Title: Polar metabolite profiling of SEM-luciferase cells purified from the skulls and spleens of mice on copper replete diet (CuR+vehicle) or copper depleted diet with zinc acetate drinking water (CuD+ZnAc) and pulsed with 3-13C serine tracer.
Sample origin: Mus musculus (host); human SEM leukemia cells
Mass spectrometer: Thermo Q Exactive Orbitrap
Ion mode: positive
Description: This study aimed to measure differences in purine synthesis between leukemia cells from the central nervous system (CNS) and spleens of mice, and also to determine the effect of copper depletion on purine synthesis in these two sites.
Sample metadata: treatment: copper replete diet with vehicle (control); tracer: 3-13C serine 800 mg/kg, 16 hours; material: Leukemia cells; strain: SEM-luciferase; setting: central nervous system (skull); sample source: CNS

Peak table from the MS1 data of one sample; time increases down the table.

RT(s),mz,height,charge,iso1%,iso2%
475,251.179,2.2e5,-,-,-
475,150.026,1.9e5,-,-,-
475,297.123,1.9e5,-,-,-
476,398.088,5.2e5,-,-,-
476,141.138,5.1e5,-,-,-
476,680.447,4.7e5,-,-,-
476,420.309,4.2e5,-,-,-
476,90.058,4.1e5,-,-,-
476,331.031,3.4e5,-,-,-
476,152.047,3.2e5,-,-,-
476,384.130,3.2e5,-,-,-
476,212.163,3.1e5,-,-,-
476,205.189,2.6e5,-,-,-
476,112.075,1.6e5,-,-,-
476,87.091,1.6e5,-,-,-
477,576.376,6.0e5,-,-,-
477,315.068,6.0e5,-,-,-
477,176.138,5.5e5,-,-,-
477,419.059,4.9e5,-,-,-
477,195.122,4.7e5,-,-,-
477,428.359,4.6e5,-,-,-
477,286.239,4.4e5,-,-,-
477,458.280,3.5e5,-,-,-
477,214.178,3.4e5,-,-,-
477,302.232,3.1e5,-,-,-
477,182.164,2.9e5,-,-,-
477,234.092,2.5e5,-,-,-
478,406.101,7.7e5,-,-,-
478,702.097,6.9e5,1,35,-
478,426.025,6.4e5,-,-,-
478,410.351,6.3e5,-,-,-
478,146.092,6.0e5,-,-,-
478,386.006,5.5e5,-,-,-
478,605.138,4.9e5,-,-,-
478,717.081,4.6e5,-,-,-
478,72.080,4.1e5,-,-,-
478,98.983,4.0e5,-,-,-
478,200.164,3.9e5,-,-,-
478,312.102,3.8e5,-,-,-
478,178.058,3.3e5,-,-,-
478,158.164,3.3e5,-,-,-
478,101.016,3.0e5,-,-,-
478,526.106,2.6e5,-,-,-
478,708.454,2.5e5,-,-,-
478,234.072,2.1e5,-,-,-
479,113.107,1.3e6,-,-,-
479,228.107,4.9e5,-,-,-
479,377.184,3.6e5,-,-,-
479,285.084,3.4e5,-,-,-
479,276.186,3.0e5,-,-,-
479,354.320,3.0e5,-,-,-
479,184.180,2.8e5,-,-,-
479,283.165,2.5e5,-,-,-
479,87.016,2.4e5,-,-,-
479,206.046,2.1e5,-,-,-
480,367.131,6.9e5,-,-,-
480,104.102,6.4e5,-,-,-
480,820.116,5.8e5,-,-,-
480,144.065,2.9e5,-,-,-
480,329.131,2.0e5,-,-,-
482,559.124,7.5e5,-,-,-
482,805.132,6.6e5,1,45,-
482,239.144,5.8e5,-,-,-
482,75.055,3.9e5,-,-,-
482,130.044,3.2e5,-,-,-
482,162.075,2.2e5,-,-,-
483,495.037,1.1e6,-,-,-
483,348.071,8.3e5,-,-,-
483,620.048,5.5e5,-,-,-
483,348.225,2.7e5,-,-,-
483,98.096,2.1e5,-,-,-
483,400.284,2.0e5,-,-,-
484,147.068,1.3e6,-,-,-
484,97.028,7.7e5,-,-,-
484,171.137,5.6e5,-,-,-
484,125.983,5.1e5,-,-,-
484,686.064,5.0e5,-,-,-
484,106.086,4.5e5,-,-,-
484,480.053,4.4e5,-,-,-
484,233.108,3.8e5,-,-,-
484,437.066,3.6e5,-,-,-
484,681.450,2.4e5,-,-,-
485,473.055,1.2e6,1,35,-
485,130.044,9.8e5,-,-,-
485,73.788,9.1e5,-,-,-
485,169.057,8.5e5,-,-,-
485,104.078,4.6e5,-,-,-
485,104.113,4.3e5,-,-,-
485,147.027,4.3e5,-,-,-
485,114.091,3.2e5,-,-,-
485,101.016,3.1e5,-,-,-
485,338.990,2.6e5,-,-,-
485,205.127,2.4e5,-,-,-
486,88.112,1.5e6,-,-,-
486,590.079,1.3e6,-,-,-
486,73.790,1.2e6,-,-,-
486,332.547,8.6e5,-,-,-
486,958.136,7.6e5,-,-,-
486,647.100,7.4e5,-,-,-
486,245.074,7.2e5,-,-,-
